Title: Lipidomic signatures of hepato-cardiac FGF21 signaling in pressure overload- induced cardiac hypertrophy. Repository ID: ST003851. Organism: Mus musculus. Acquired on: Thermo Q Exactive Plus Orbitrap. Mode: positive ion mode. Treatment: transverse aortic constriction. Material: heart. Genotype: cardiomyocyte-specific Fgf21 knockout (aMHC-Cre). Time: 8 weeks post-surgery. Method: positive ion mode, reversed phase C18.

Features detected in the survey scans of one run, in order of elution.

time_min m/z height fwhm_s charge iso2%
10.67 184.0736 4.5e6 17 - -
10.70 785.6549 1.4e7 14 1 12
10.70 780.5921 1.7e6 13 1 -
10.74 810.5997 2.8e6 28 1 -
10.74 790.5762 1.7e6 13 1 -
10.80 796.5862 2.7e6 13 1 -
10.86 820.5864 2.1e6 13 1 -
10.99 838.6336 1.2e6 17 1 -
11.08 720.5547 1.6e6 15 1 -
11.11 814.6334 4.6e6 24 1 14
11.11 235.1918 2.6e6 49 - -
11.20 264.2182 2.2e6 13 - -
11.23 778.5759 1.3e6 17 1 -
11.33 636.5572 9.6e5 7 - -
11.42 746.5707 6.8e6 17 1 11
11.58 264.2182 2.0e6 22 - -
11.70 264.2182 2.1e6 13 - -
11.76 799.6702 1.1e6 19 1 -
11.80 773.6545 8.9e6 17 1 13
11.98 236.1868 9.2e5 245 - -
12.01 177.1238 1.6e6 205 - -
12.04 264.2182 2.1e6 43 - -
12.14 186.1239 1.7e6 140 - -
12.23 830.6068 2.1e6 13 1 -
12.26 780.5912 1.5e6 15 1 -
12.26 826.5733 1.1e6 17 1 -
12.29 804.5913 1.5e7 15 1 12
12.32 799.6699 3.0e6 18 1 -
12.32 802.6333 1.7e6 30 1 -
12.79 235.1919 2.5e6 34 - -
12.79 177.1237 1.8e6 47 - -
12.91 177.1237 1.6e6 8 - -
13.04 730.5757 1.9e6 11 1 -
13.10 780.5918 7.1e6 7 1 -
13.10 835.6675 1.6e6 9 - -
13.13 813.6854 9.1e7 7 1 12
13.13 806.6076 2.7e6 7 - -
13.16 787.6700 1.6e8 8 1 12
13.16 184.0736 7.8e6 8 - -
13.16 681.6516 1.7e6 18 1 -
13.16 285.3345 9.3e5 39 - -
13.19 368.4253 5.3e6 33 1 -
13.19 790.6337 3.6e6 8 1 -
13.19 701.6202 2.0e6 19 1 -
13.19 816.7200 1.8e6 17 1 -
13.19 809.6522 1.7e6 8 - -
13.19 340.3939 1.1e6 29 - -
13.26 816.6491 1.0e7 11 1 15
13.26 264.2183 2.5e6 43 - -
13.26 782.6054 2.4e6 13 - -
13.38 235.1918 3.1e6 28 - -
13.38 162.1126 1.1e6 65 - -
13.41 815.7020 2.6e6 7 - -
13.44 698.2561 1.9e6 11 1 -
13.44 842.6645 9.5e5 15 - -
13.53 801.6859 4.1e7 8 1 13
13.53 685.6254 9.8e5 35 - -
13.56 800.7254 1.4e6 35 - -
13.62 983.8767 9.2e5 35 - -
13.71 235.1919 3.3e6 15 - -
13.74 264.2183 2.6e6 33 - -
13.81 815.7016 4.2e7 9 1 13
13.84 235.1918 3.5e6 9 - -
13.87 778.5548 3.7e6 55 1 -
13.87 638.6093 1.0e6 50 - -
13.90 663.4548 9.3e5 57 - -
13.96 772.2750 3.7e6 7 1 42
13.96 264.2183 2.9e6 13 - -
14.02 235.1918 3.5e6 7 - -
14.05 177.1238 2.4e6 126 - -
14.05 162.1126 1.2e6 73 - -
14.23 235.1919 3.9e6 20 - -
14.32 846.2940 3.7e6 8 - -
14.59 795.6298 2.4e8 9 - -
14.59 812.6560 2.3e8 7 1 -
14.59 854.7034 9.4e7 9 - -
14.59 235.1918 4.8e6 16 - -
14.59 221.1762 4.3e6 149 - -
14.59 264.2183 3.4e6 41 - -
14.59 236.1867 1.5e6 213 - -
14.59 291.2372 9.9e5 11 - -
14.59 193.1450 9.5e5 138 - -
14.59 178.1592 9.4e5 431 - -
14.59 800.7255 9.3e5 29 - -
14.65 920.3131 3.0e6 13 - -
14.68 647.5046 7.1e6 7 1 -
14.71 235.1919 3.9e6 11 - -
14.83 599.5049 6.5e7 7 1 8
14.83 1467.0082 1.2e7 6 1 41
14.83 1449.9813 1.2e7 7 1 43
14.92 994.3320 2.4e6 9 - -
14.92 222.1496 1.1e6 636 - -
14.96 836.5956 1.3e6 359 - -
15.01 222.1678 1.2e6 22 - -
15.04 918.7559 3.5e6 5 - -
15.04 264.2182 3.1e6 22 - -
15.07 601.5202 6.1e6 7 - -
15.13 177.1237 2.3e6 22 - -
15.13 749.5463 1.0e6 118 - -
15.17 944.7718 9.7e6 9 - -
